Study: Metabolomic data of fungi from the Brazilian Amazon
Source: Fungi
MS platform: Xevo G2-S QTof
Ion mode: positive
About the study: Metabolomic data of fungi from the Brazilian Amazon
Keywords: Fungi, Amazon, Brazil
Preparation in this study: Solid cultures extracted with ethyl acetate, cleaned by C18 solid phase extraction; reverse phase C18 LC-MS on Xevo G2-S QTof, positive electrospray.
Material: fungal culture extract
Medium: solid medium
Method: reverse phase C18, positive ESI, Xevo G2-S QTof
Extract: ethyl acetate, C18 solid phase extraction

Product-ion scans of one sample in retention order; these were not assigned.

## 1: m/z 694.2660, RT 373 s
strong (>30%): 261.0753 233.0802 177.0540
medium (5-30%): 480.1787 460.1508 458.1335 448.1514 347.0897 330.1121 262.0784 246.0901 234.0845 178.0570 165.0543 105.0336
weak (<5%): 379.1171 351.1245 320.1030 246.0475

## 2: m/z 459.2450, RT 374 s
strong (>30%): 441.2249 427.2094 265.1786 247.1681 233.1524 215.1426 177.0538
medium (5-30%): 442.2274 428.2121 409.1984 345.1673 266.1819 248.1720 234.1560 203.1423 197.1313 187.1473 178.0572 151.1109 149.0951 139.0746 131.0488

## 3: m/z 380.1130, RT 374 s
strong (>30%): 163.0760 105.0343
medium (5-30%): 219.0663 164.0793 135.0808 123.0445 106.0376 105.0707
weak (<5%): 132.0450

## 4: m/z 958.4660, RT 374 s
strong (>30%): 958.4631
medium (5-30%): 105.0334
weak (<5%): 939.2571 484.1995 163.0764 135.0806 115.0564 106.0672 106.0387 105.0696

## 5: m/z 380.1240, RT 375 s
strong (>30%): 163.0765 105.0343
medium (5-30%): 219.0669 164.0798 135.0811 123.0441 105.0713
weak (<5%): 134.0601 106.0370

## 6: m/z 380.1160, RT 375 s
strong (>30%): 380.1132 219.0655
medium (5-30%): 220.0682 105.0333
weak (<5%): 362.1023 324.0883

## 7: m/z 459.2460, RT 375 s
strong (>30%): 233.1539 215.1438 177.0547 149.0966 131.0488
medium (5-30%): 394.1770 378.1826 265.1808 247.1707 205.1601 197.1315 187.1484 178.0593 177.0914 159.0809 159.0437 149.0601 139.0756 133.0645 121.0643 119.0844 105.0339

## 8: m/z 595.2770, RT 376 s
strong (>30%): 578.2585 577.2544
medium (5-30%): 351.1733 177.0516

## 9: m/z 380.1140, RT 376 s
strong (>30%): 219.0625 105.0324
medium (5-30%): 362.0973 220.0658 163.0731 123.0417

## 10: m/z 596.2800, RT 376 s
strong (>30%): 177.0515 137.0436 131.0474
medium (5-30%): 426.1466 301.1240 273.1305 261.0716 216.1432 215.1412 197.1295 178.0550 159.1136 151.0593 149.0935 149.0575 147.0776 138.0466 132.0509 131.0840 121.0629 119.0834 105.0679

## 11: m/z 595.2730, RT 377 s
strong (>30%): 595.2669 577.2567 351.1754 177.0519 137.0436
medium (5-30%): 579.2578 578.2595 559.2466 509.1948 419.2213 401.2117 383.2018 369.1851 352.1781 301.1246 247.1650 215.1399 197.1296 178.0551 151.0591 149.0933 131.0471

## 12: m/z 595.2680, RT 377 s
strong (>30%): 177.0512 137.0433 131.0468
medium (5-30%): 301.1241 273.1299 215.1391 197.1288 159.1141 159.0773 159.0405 151.0587 149.0931 149.0568 147.0780 145.0990 139.0727 138.0450 132.0503 131.0832 121.0627 119.0836 105.0680
